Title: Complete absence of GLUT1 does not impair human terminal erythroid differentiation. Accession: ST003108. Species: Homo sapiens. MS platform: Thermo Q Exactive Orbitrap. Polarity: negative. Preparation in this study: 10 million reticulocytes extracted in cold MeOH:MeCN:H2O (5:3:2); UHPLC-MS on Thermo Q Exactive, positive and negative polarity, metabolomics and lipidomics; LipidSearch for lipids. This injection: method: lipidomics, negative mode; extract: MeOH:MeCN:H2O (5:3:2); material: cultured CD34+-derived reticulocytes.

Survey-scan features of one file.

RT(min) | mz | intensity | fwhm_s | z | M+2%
2.85 | 445.3325 | 1.3e5 | 2 | - | -
2.85 | 650.4411 | 8.3e4 | 4 | 1 | -
2.85 | 527.3954 | 3.3e4 | 3 | - | -
2.85 | 787.4973 | 3.0e4 | 9 | - | -
2.85 | 803.5943 | 3.0e4 | 4 | - | -
2.85 | 1123.5686 | 2.6e4 | 2 | - | -
2.85 | 945.6274 | 2.3e4 | 3 | - | -
2.85 | 900.5331 | 2.2e4 | 2 | - | -
2.86 | 295.2643 | 1.9e5 | 4 | 1 | -
2.86 | 409.3114 | 3.2e4 | 2 | - | -
2.87 | 395.2440 | 1.3e5 | 3 | 1 | -
2.87 | 639.3036 | 5.4e4 | 4 | - | -
2.87 | 746.4620 | 4.5e4 | 4 | - | -
2.87 | 168.0017 | 3.8e4 | 8 | - | -
2.87 | 421.3326 | 3.4e4 | 2 | - | -
2.87 | 317.9767 | 2.3e4 | 10 | - | -
2.88 | 217.8777 | 1.8e5 | 19 | - | -
2.88 | 190.8585 | 1.8e5 | 7 | - | -
2.88 | 515.2144 | 1.4e5 | 2 | - | -
2.88 | 1015.6161 | 1.3e5 | 2 | 1 | -
2.88 | 577.2299 | 1.1e5 | 2 | 1 | -
2.88 | 218.8759 | 7.5e4 | 7 | - | -
2.88 | 534.3561 | 4.8e4 | 6 | - | -
2.88 | 207.1134 | 3.3e4 | 28 | - | -
2.88 | 168.8353 | 2.9e4 | 5 | - | -
2.88 | 208.9497 | 2.8e4 | 11 | - | -
2.88 | 227.1286 | 2.6e4 | 5 | - | -
2.88 | 194.8527 | 2.3e4 | 3 | - | -
2.88 | 221.1291 | 1.9e4 | 6 | - | -
2.88 | 216.8799 | 1.5e5 | 7 | - | -
2.88 | 156.9800 | 1.3e5 | 8 | - | -
2.88 | 144.8652 | 1.2e5 | 7 | - | -
2.88 | 470.2612 | 1.2e5 | 4 | 1 | -
2.88 | 192.8556 | 1.1e5 | 6 | - | -
2.88 | 1019.5209 | 8.7e4 | 2 | 1 | -
2.88 | 163.8393 | 6.2e4 | 5 | - | -
2.88 | 165.8364 | 6.0e4 | 5 | - | -
2.88 | 895.5155 | 5.0e4 | 2 | - | -
2.88 | 329.1611 | 4.9e4 | 5 | - | -
2.88 | 551.4684 | 3.5e4 | 3 | - | -
2.88 | 212.1287 | 3.0e4 | 61 | - | -
2.88 | 225.9261 | 2.9e4 | 18 | - | -
2.88 | 220.8726 | 2.7e4 | 5 | - | -
2.89 | 171.8843 | 1.4e5 | 19 | - | -
2.89 | 877.5483 | 1.1e5 | 4 | - | -
2.89 | 467.2865 | 7.9e4 | 15 | 1 | -
2.89 | 772.5135 | 7.4e4 | 5 | - | -
2.89 | 415.2162 | 6.3e4 | 4 | - | -
2.89 | 945.5750 | 5.4e4 | 3 | - | -
2.89 | 173.8815 | 4.3e4 | 7 | - | -
2.89 | 917.5415 | 3.9e4 | 14 | - | -
2.89 | 942.6081 | 3.8e4 | 12 | - | -
2.89 | 170.8323 | 3.4e4 | 6 | - | -
2.89 | 453.3949 | 3.1e4 | 3 | - | -
2.89 | 211.9461 | 3.0e4 | 9 | - | -
2.89 | 595.5313 | 2.9e4 | 3 | - | -
2.89 | 299.0266 | 2.9e4 | 5 | - | -
2.89 | 211.1445 | 2.5e4 | 5 | - | -
2.89 | 145.0858 | 2.5e4 | 85 | - | -
2.89 | 211.1698 | 2.3e4 | 8 | - | -
2.90 | 381.2411 | 1.9e5 | 2 | - | -
2.90 | 209.9485 | 1.7e5 | 19 | - | -
2.90 | 459.2262 | 1.7e5 | 3 | - | -
2.90 | 872.5664 | 1.6e5 | 8 | 1 | -
2.90 | 460.2242 | 1.5e5 | 3 | - | -
2.90 | 900.5978 | 1.3e5 | 14 | 1 | -
2.90 | 173.0809 | 1.3e5 | 3 | - | -
2.90 | 351.2514 | 1.3e5 | 3 | - | -
2.90 | 814.5242 | 1.2e5 | 5 | 1 | -
2.90 | 454.3904 | 1.0e5 | 2 | - | -
2.90 | 341.2233 | 1.0e5 | 3 | - | -
2.90 | 757.6567 | 9.5e4 | 2 | - | -
2.90 | 447.2706 | 9.3e4 | 2 | - | -
2.90 | 247.8922 | 8.9e4 | 19 | - | -
2.90 | 463.3455 | 8.8e4 | 2 | - | -
2.90 | 850.5250 | 8.6e4 | 9 | - | -
2.90 | 389.2797 | 7.7e4 | 2 | - | -
2.90 | 425.2762 | 7.4e4 | 2 | - | -
2.90 | 788.5442 | 7.2e4 | 6 | - | -
2.90 | 273.1350 | 6.9e4 | 5 | - | -
2.90 | 258.9005 | 5.7e4 | 6 | - | -
2.90 | 1255.7512 | 4.2e4 | 4 | - | -
2.90 | 197.9058 | 3.9e4 | 21 | - | -
2.90 | 243.1600 | 3.5e4 | 34 | - | -
2.90 | 297.1530 | 3.5e4 | 9 | - | -
2.90 | 299.1499 | 3.3e4 | 5 | - | -
2.90 | 437.2082 | 3.3e4 | 12 | - | -
2.90 | 840.5399 | 3.0e4 | 8 | - | -
2.90 | 295.2281 | 2.7e4 | 4 | - | -
2.90 | 373.0451 | 2.7e4 | 3 | - | -
2.90 | 423.3481 | 2.7e4 | 4 | - | -
2.92 | 816.5397 | 1.2e5 | 8 | - | -
2.92 | 583.2769 | 1.0e5 | 3 | - | -
2.92 | 1031.6200 | 7.8e4 | 4 | - | -
2.92 | 899.5324 | 7.2e4 | 6 | - | -
2.92 | 557.4219 | 6.8e4 | 3 | - | -
2.92 | 812.5084 | 6.8e4 | 10 | 1 | -
2.92 | 898.5824 | 6.7e4 | 11 | 1 | -
2.92 | 843.5600 | 3.0e4 | 7 | - | -
2.92 | 215.1283 | 2.6e4 | 19 | - | -
2.92 | 241.1444 | 2.5e4 | 17 | - | -
2.92 | 255.1351 | 2.4e4 | 9 | - | -
2.92 | 249.8919 | 2.2e4 | 16 | - | -
2.93 | 824.5094 | 2.0e5 | 4 | 1 | -
2.93 | 916.5927 | 1.9e5 | 16 | 1 | -
2.93 | 706.4670 | 1.8e5 | 4 | 1 | -
2.93 | 529.3900 | 1.1e5 | 4 | - | -
2.93 | 463.3795 | 9.7e4 | 3 | - | -
2.93 | 927.5327 | 8.4e4 | 3 | - | -
2.93 | 802.5242 | 6.7e4 | 4 | - | -
2.93 | 878.5515 | 6.0e4 | 4 | - | -
2.93 | 417.3377 | 5.8e4 | 2 | - | -
2.93 | 463.2648 | 5.4e4 | 4 | - | -
2.93 | 199.0969 | 4.5e4 | 8 | - | -
2.93 | 391.2859 | 3.5e4 | 11 | - | -
2.93 | 535.4056 | 3.2e4 | 4 | - | -
2.93 | 926.6135 | 2.7e4 | 7 | - | -
2.93 | 229.1080 | 2.1e4 | 6 | - | -
2.93 | 860.5655 | 1.2e5 | 7 | - | -
2.93 | 901.6655 | 6.8e4 | 5 | 1 | -
2.93 | 946.6383 | 4.4e4 | 9 | - | -
2.93 | 888.5976 | 4.2e4 | 8 | - | -
2.93 | 822.5287 | 2.8e4 | 6 | - | -
2.93 | 477.2135 | 2.5e4 | 24 | - | -
2.94 | 925.5206 | 1.3e5 | 2 | 1 | -
2.94 | 818.5555 | 1.1e5 | 9 | 1 | -
2.94 | 462.2573 | 6.3e4 | 2 | - | -
2.94 | 479.3737 | 6.1e4 | 2 | - | -
2.94 | 786.5291 | 5.6e4 | 5 | - | -
2.94 | 804.5389 | 4.7e4 | 5 | - | -
2.95 | 828.5386 | 1.9e5 | 5 | 1 | -
2.95 | 383.3531 | 7.3e4 | 5 | - | -
2.95 | 844.5331 | 6.3e4 | 5 | - | -
2.95 | 944.6235 | 5.3e4 | 13 | 1 | -
2.95 | 1149.6913 | 4.2e4 | 2 | - | -
2.95 | 677.4342 | 3.8e4 | 2 | - | -
2.95 | 1287.7796 | 3.1e4 | 5 | - | -
2.96 | 634.2364 | 1.6e5 | 2 | - | -
2.96 | 879.5699 | 1.3e5 | 5 | 1 | -
2.96 | 749.5459 | 8.3e4 | 3 | - | -
2.96 | 958.6011 | 7.3e4 | 4 | 1 | -
2.96 | 721.5147 | 5.6e4 | 2 | - | -
2.96 | 495.4421 | 5.1e4 | 3 | - | -
2.96 | 208.9496 | 2.4e4 | 8 | - | -
2.96 | 285.2070 | 2.2e4 | 7 | - | -
2.97 | 251.0595 | 1.2e5 | 2 | - | -
2.97 | 664.4565 | 1.2e5 | 4 | - | -
2.97 | 817.5427 | 6.7e4 | 8 | - | -
2.97 | 770.5349 | 5.0e4 | 6 | - | -
2.97 | 138.0548 | 2.4e4 | 16 | - | -
2.97 | 314.0786 | 2.4e4 | 6 | - | -
2.98 | 1015.6268 | 1.7e5 | 2 | 1 | -
2.98 | 967.5714 | 1.4e5 | 3 | 1 | -
2.98 | 861.5683 | 7.4e4 | 7 | - | -
2.98 | 493.2631 | 5.9e4 | 3 | - | -
2.98 | 774.5286 | 4.8e4 | 5 | - | -
2.98 | 820.5682 | 3.6e4 | 6 | - | -
2.98 | 355.0893 | 2.6e4 | 3 | - | -
2.98 | 299.1501 | 2.2e4 | 6 | - | -
2.98 | 168.0017 | 2.1e4 | 9 | - | -
2.98 | 171.0654 | 2.1e4 | 7 | - | -
2.98 | 211.9287 | 1.8e4 | 5 | - | -
2.98 | 740.4883 | 1.8e4 | 5 | - | -
2.99 | 465.4313 | 1.5e5 | 4 | 1 | -
2.99 | 519.1728 | 9.2e4 | 3 | - | -
2.99 | 782.2923 | 6.7e4 | 5 | - | -
2.99 | 812.5444 | 5.6e4 | 7 | 1 | -
2.99 | 335.2956 | 5.3e4 | 3 | - | -
2.99 | 842.5551 | 4.4e4 | 12 | - | -
2.99 | 555.4063 | 4.3e4 | 4 | - | -
2.99 | 543.4059 | 3.2e4 | 2 | - | -
2.99 | 479.4469 | 2.8e4 | 2 | - | -
3.00 | 800.5449 | 1.7e5 | 6 | 1 | -
3.00 | 329.2882 | 1.6e5 | 17 | - | -
3.00 | 854.5552 | 1.3e5 | 6 | 1 | -
3.00 | 992.6814 | 1.2e5 | 4 | 1 | 18
3.00 | 775.5623 | 8.5e4 | 3 | 1 | -
3.00 | 459.3482 | 7.1e4 | 2 | - | -
3.00 | 701.2863 | 6.8e4 | 3 | 1 | -
3.00 | 915.5792 | 4.4e4 | 10 | - | -
3.00 | 213.1127 | 2.8e4 | 11 | - | -
3.00 | 155.0815 | 2.5e4 | 9 | - | -
3.00 | 259.1185 | 2.0e4 | 5 | - | -
3.00 | 876.1469 | 1.9e4 | 5 | - | -
3.01 | 835.5449 | 1.2e5 | 6 | 1 | -
3.01 | 852.5409 | 9.2e4 | 11 | 1 | -
3.01 | 758.5336 | 8.1e4 | 6 | 1 | -
3.01 | 569.4228 | 7.0e4 | 2 | - | -
3.01 | 728.4881 | 6.6e4 | 4 | 1 | -
3.01 | 1141.6844 | 4.8e4 | 2 | - | -
3.01 | 808.5235 | 3.6e4 | 4 | - | -
3.01 | 827.5664 | 2.8e4 | 5 | - | -
3.01 | 772.5133 | 2.6e4 | 2 | - | -
3.02 | 929.5799 | 1.5e5 | 2 | 1 | -
3.02 | 992.5751 | 1.0e5 | 2 | 1 | -
3.02 | 841.5036 | 8.2e4 | 3 | - | -
3.02 | 226.9941 | 4.0e4 | 69 | - | -
3.02 | 678.4726 | 3.6e4 | 2 | - | -
3.02 | 773.5474 | 3.3e4 | 2 | - | -
3.02 | 785.5552 | 2.9e4 | 10 | - | -
3.02 | 481.3023 | 2.3e4 | 2 | - | -
3.02 | 817.5040 | 1.6e5 | 4 | 1 | -
3.02 | 774.4936 | 1.4e5 | 3 | 1 | -
3.02 | 461.3638 | 8.4e4 | 3 | 1 | -
3.02 | 833.5312 | 7.7e4 | 3 | 1 | -
3.02 | 636.4599 | 6.5e4 | 2 | 1 | -
3.02 | 375.2937 | 6.0e4 | 16 | - | -
3.02 | 1089.5619 | 4.9e4 | 2 | 1 | -
3.02 | 757.9157 | 4.6e4 | 3 | 2 | -
3.02 | 733.4473 | 3.9e4 | 2 | - | -
3.02 | 927.5346 | 3.7e4 | 2 | - | -
3.02 | 890.6144 | 3.5e4 | 3 | - | -
3.02 | 912.5593 | 3.4e4 | 4 | - | -
3.02 | 802.4997 | 2.5e4 | 3 | - | -
3.02 | 763.5613 | 2.2e4 | 2 | - | -
3.02 | 189.8607 | 2.2e4 | 6 | - | -
3.02 | 186.1128 | 2.0e4 | 5 | - | -
3.02 | 298.2470 | 2.0e4 | 5 | - | -
3.02 | 928.6294 | 2.0e4 | 3 | - | -
3.02 | 209.1542 | 1.9e4 | 3 | - | -
3.03 | 756.5170 | 1.2e5 | 8 | 1 | -
3.03 | 323.2955 | 2.8e4 | 3 | - | -
3.04 | 793.5029 | 1.4e5 | 6 | 1 | -
3.04 | 752.4877 | 8.3e4 | 4 | 1 | -
3.04 | 854.4985 | 7.8e4 | 2 | - | -
3.04 | 855.5022 | 6.9e4 | 3 | - | -
3.04 | 645.2593 | 4.5e4 | 2 | - | -
3.04 | 828.5754 | 3.5e4 | 9 | - | -
3.04 | 657.4961 | 2.8e4 | 5 | - | -
3.04 | 143.9903 | 2.3e4 | 6 | - | -
3.04 | 357.1922 | 2.1e4 | 6 | - | -
3.04 | 145.0859 | 2.1e4 | 6 | - | -
3.04 | 299.0266 | 2.0e4 | 5 | - | -
3.04 | 287.1137 | 1.8e4 | 4 | - | -
3.04 | 270.2155 | 1.8e4 | 4 | - | -
3.04 | 1050.6168 | 7.9e4 | 3 | - | -
3.04 | 1151.7064 | 7.6e4 | 2 | - | -
3.04 | 711.4570 | 6.8e4 | 3 | - | -
3.04 | 634.4466 | 5.2e4 | 3 | - | -
3.04 | 330.2919 | 4.1e4 | 18 | - | -
3.04 | 485.3637 | 4.0e4 | 2 | - | -
3.04 | 819.5925 | 3.8e4 | 5 | - | -
3.04 | 837.5583 | 3.3e4 | 5 | - | -
3.04 | 165.8364 | 2.4e4 | 5 | - | -
3.04 | 263.9500 | 2.2e4 | 3 | - | -
3.04 | 169.1224 | 2.2e4 | 4 | - | -
3.04 | 197.9058 | 2.1e4 | 3 | - | -
3.06 | 677.2958 | 9.0e4 | 2 | 1 | -
3.06 | 725.3520 | 8.4e4 | 2 | - | -
3.06 | 801.3025 | 5.1e4 | 2 | - | -
3.06 | 701.3383 | 4.1e4 | 2 | - | -
3.06 | 198.1128 | 2.2e4 | 8 | - | -
3.06 | 131.0701 | 2.1e4 | 12 | - | -
3.06 | 396.3481 | 1.6e5 | 2 | - | -
3.06 | 867.5189 | 1.5e5 | 3 | 1 | -
3.06 | 743.4860 | 9.2e4 | 3 | 1 | -
3.06 | 557.4217 | 9.1e4 | 3 | - | -
3.06 | 881.5209 | 5.7e4 | 3 | - | -
3.06 | 826.5609 | 2.9e4 | 10 | - | -
3.06 | 141.0657 | 2.5e4 | 16 | - | -
3.06 | 221.0814 | 2.2e4 | 5 | - | -
3.06 | 163.8393 | 2.1e4 | 3 | - | -
3.07 | 844.5709 | 1.2e5 | 7 | 1 | -
3.07 | 976.5809 | 4.1e4 | 3 | 1 | -
3.07 | 165.0660 | 2.4e4 | 8 | - | -
3.07 | 170.0813 | 2.4e4 | 6 | - | -
3.08 | 714.5084 | 1.2e5 | 4 | 1 | -
3.08 | 814.5613 | 1.1e5 | 5 | - | -
3.08 | 882.5866 | 1.1e5 | 10 | 1 | -
3.08 | 818.5905 | 9.4e4 | 6 | - | -
3.08 | 575.2353 | 8.5e4 | 2 | - | -
3.08 | 717.4505 | 7.7e4 | 2 | - | -
3.08 | 881.5752 | 4.6e4 | 11 | - | -
3.08 | 391.3057 | 4.4e4 | 20 | - | -
3.08 | 325.0784 | 4.1e4 | 4 | - | -
3.08 | 742.5030 | 3.1e4 | 4 | - | -
3.08 | 489.2498 | 2.5e4 | 11 | - | -
3.09 | 840.5767 | 1.2e5 | 5 | 1 | -
3.09 | 736.4924 | 7.8e4 | 6 | - | -
3.09 | 842.5914 | 7.2e4 | 8 | 1 | -
3.09 | 732.5179 | 6.7e4 | 3 | - | -
3.09 | 756.4818 | 6.0e4 | 3 | - | -
3.09 | 804.5182 | 5.0e4 | 9 | - | -
3.09 | 784.5473 | 4.3e4 | 16 | - | -
3.09 | 787.5713 | 3.9e4 | 8 | - | -
3.09 | 830.5914 | 3.8e4 | 4 | - | -
3.09 | 286.1662 | 3.3e4 | 17 | - | -
3.09 | 391.2862 | 2.9e4 | 7 | - | -
3.09 | 197.0925 | 2.6e4 | 10 | - | -
3.10 | 777.5765 | 1.4e5 | 3 | 1 | -
3.10 | 856.5142 | 1.2e5 | 4 | - | -
3.10 | 580.3395 | 1.0e5 | 2 | - | -
3.10 | 938.5845 | 9.8e4 | 2 | - | -
3.10 | 844.6066 | 4.2e4 | 8 | - | -
3.10 | 153.8675 | 4.1e4 | 11 | - | -
3.10 | 789.5276 | 4.0e4 | 7 | - | -
3.10 | 867.5948 | 3.3e4 | 4 | - | -
3.10 | 241.0562 | 3.2e4 | 4 | - | -
3.10 | 306.1349 | 3.0e4 | 7 | - | -
3.10 | 151.0502 | 2.7e4 | 12 | - | -
3.10 | 155.8645 | 2.5e4 | 6 | - | -
3.10 | 907.5352 | 2.5e4 | 3 | - | -
3.10 | 283.2282 | 2.3e4 | 6 | - | -
3.11 | 778.5030 | 1.7e5 | 9 | 1 | -
3.11 | 250.1446 | 1.5e5 | 4 | - | -
3.11 | 740.5229 | 1.4e5 | 5 | 1 | -
3.11 | 757.5511 | 9.6e4 | 4 | - | -
3.11 | 1302.7531 | 4.9e4 | 2 | 1 | -
3.11 | 882.5256 | 4.6e4 | 5 | - | -
3.11 | 908.6029 | 4.1e4 | 11 | - | -
3.11 | 241.1080 | 3.4e4 | 30 | - | -
3.12 | 863.5767 | 9.5e4 | 5 | 1 | -
3.12 | 885.6701 | 8.1e4 | 3 | 1 | -
3.12 | 1020.7125 | 6.3e4 | 6 | 1 | -
3.12 | 537.4888 | 6.1e4 | 4 | - | -
3.13 | 758.4993 | 1.7e5 | 6 | 1 | -
3.13 | 985.6050 | 1.6e5 | 3 | 1 | -
3.13 | 573.4638 | 1.2e5 | 3 | - | -
3.13 | 806.5347 | 6.0e4 | 12 | - | -
3.13 | 775.5610 | 5.6e4 | 3 | 1 | -
3.13 | 910.6166 | 4.5e4 | 6 | - | -
3.13 | 786.5652 | 4.5e4 | 4 | - | -
3.13 | 942.6051 | 4.2e4 | 4 | - | -
3.13 | 271.1915 | 2.3e4 | 5 | - | -
3.14 | 745.5030 | 1.9e5 | 3 | 1 | -
3.14 | 893.4917 | 9.0e4 | 3 | 1 | -
3.14 | 1113.6875 | 7.6e4 | 3 | - | -
3.14 | 283.1917 | 2.3e4 | 6 | - | -
3.15 | 732.4613 | 1.7e5 | 3 | - | -
3.15 | 709.5060 | 1.6e5 | 3 | - | -
3.15 | 507.4782 | 1.5e5 | 5 | 1 | -
3.15 | 815.5546 | 1.5e5 | 5 | - | -
3.15 | 886.6172 | 1.4e5 | 5 | 1 | 22
3.15 | 449.2944 | 9.1e4 | 30 | - | -
3.15 | 925.4553 | 6.0e4 | 3 | - | -
3.15 | 924.4542 | 4.6e4 | 3 | - | -
3.15 | 577.2295 | 4.3e4 | 4 | - | -
3.15 | 315.1451 | 2.3e4 | 5 | - | -
3.16 | 847.5492 | 1.9e5 | 5 | 1 | -
3.16 | 798.5300 | 1.3e5 | 15 | - | -
3.16 | 818.5299 | 4.0e4 | 3 | - | -
3.16 | 744.1407 | 3.4e4 | 24 | - | -
3.16 | 187.1331 | 2.7e4 | 15 | - | -
3.18 | 745.5506 | 1.3e5 | 6 | 1 | -
3.18 | 771.5764 | 8.1e4 | 4 | - | -
3.18 | 768.5186 | 6.9e4 | 3 | - | -
3.18 | 875.5691 | 3.4e4 | 3 | - | -
3.18 | 887.6843 | 3.2e4 | 4 | - | -
3.18 | 197.0925 | 2.5e4 | 3 | - | -
3.18 | 127.0499 | 2.4e4 | 7 | - | -
3.19 | 969.6103 | 1.3e5 | 2 | 1 | -
3.19 | 571.2407 | 8.3e4 | 4 | - | -
3.19 | 183.0039 | 2.6e4 | 19 | - | -
3.20 | 856.5119 | 1.9e5 | 3 | - | -
3.20 | 798.5343 | 1.7e5 | 5 | - | -
3.20 | 701.2865 | 1.1e5 | 7 | - | -
3.20 | 695.4655 | 1.1e5 | 6 | 1 | -
3.20 | 810.9546 | 1.0e5 | 2 | - | -
3.20 | 513.3943 | 7.6e4 | 3 | - | -
3.20 | 795.5376 | 7.3e4 | 3 | - | -
3.20 | 909.5504 | 5.2e4 | 5 | 1 | -
3.20 | 742.5386 | 4.6e4 | 7 | - | -
3.20 | 791.5446 | 3.7e4 | 10 | - | -
3.20 | 351.3267 | 3.4e4 | 2 | - | -
3.21 | 967.5509 | 1.6e5 | 2 | - | -
3.21 | 799.5473 | 1.1e5 | 6 | - | -
3.21 | 849.5666 | 1.0e5 | 4 | - | -
3.21 | 1367.7476 | 1.0e5 | 3 | 1 | -
3.21 | 671.4669 | 9.7e4 | 5 | - | -
3.21 | 240.0586 | 5.6e4 | 9 | - | -
3.21 | 241.0562 | 5.1e4 | 5 | - | -
3.21 | 325.0784 | 4.7e4 | 3 | - | -
3.21 | 449.2540 | 3.8e4 | 2 | - | -
3.21 | 168.9884 | 3.8e4 | 46 | - | -
3.21 | 215.0093 | 3.4e4 | 85 | - | -
3.21 | 523.5093 | 3.2e4 | 4 | - | -
3.21 | 453.1686 | 3.2e4 | 6 | - | -
3.21 | 228.1237 | 3.0e4 | 19 | - | -
3.21 | 241.1443 | 3.0e4 | 6 | - | -
3.22 | 648.4953 | 1.6e5 | 3 | - | -
3.22 | 874.5674 | 1.5e5 | 6 | - | -
3.22 | 673.5279 | 1.4e5 | 3 | - | -
3.22 | 783.5376 | 1.4e5 | 11 | - | -
3.22 | 750.5402 | 1.3e5 | 3 | 1 | -
3.22 | 723.4951 | 1.2e5 | 3 | - | -
3.22 | 645.2603 | 1.0e5 | 4 | - | -
3.22 | 1109.6941 | 8.5e4 | 2 | - | -
3.22 | 697.4817 | 6.4e4 | 8 | - | -
3.22 | 721.4806 | 5.9e4 | 8 | - | -
3.22 | 135.8934 | 5.3e4 | 4 | - | -
3.22 | 808.5498 | 5.0e4 | 4 | - | -
3.22 | 875.1454 | 3.6e4 | 15 | - | -
3.22 | 259.1185 | 2.7e4 | 9 | - | -
3.23 | 892.5185 | 1.9e5 | 3 | 1 | -
3.23 | 914.5134 | 1.1e5 | 3 | - | -
3.23 | 684.4601 | 1.1e5 | 3 | - | -
3.23 | 614.3584 | 1.0e5 | 24 | - | -
3.23 | 875.5828 | 7.7e4 | 3 | - | -
3.23 | 952.4817 | 6.4e4 | 4 | - | -
3.23 | 769.5585 | 4.4e4 | 11 | - | -
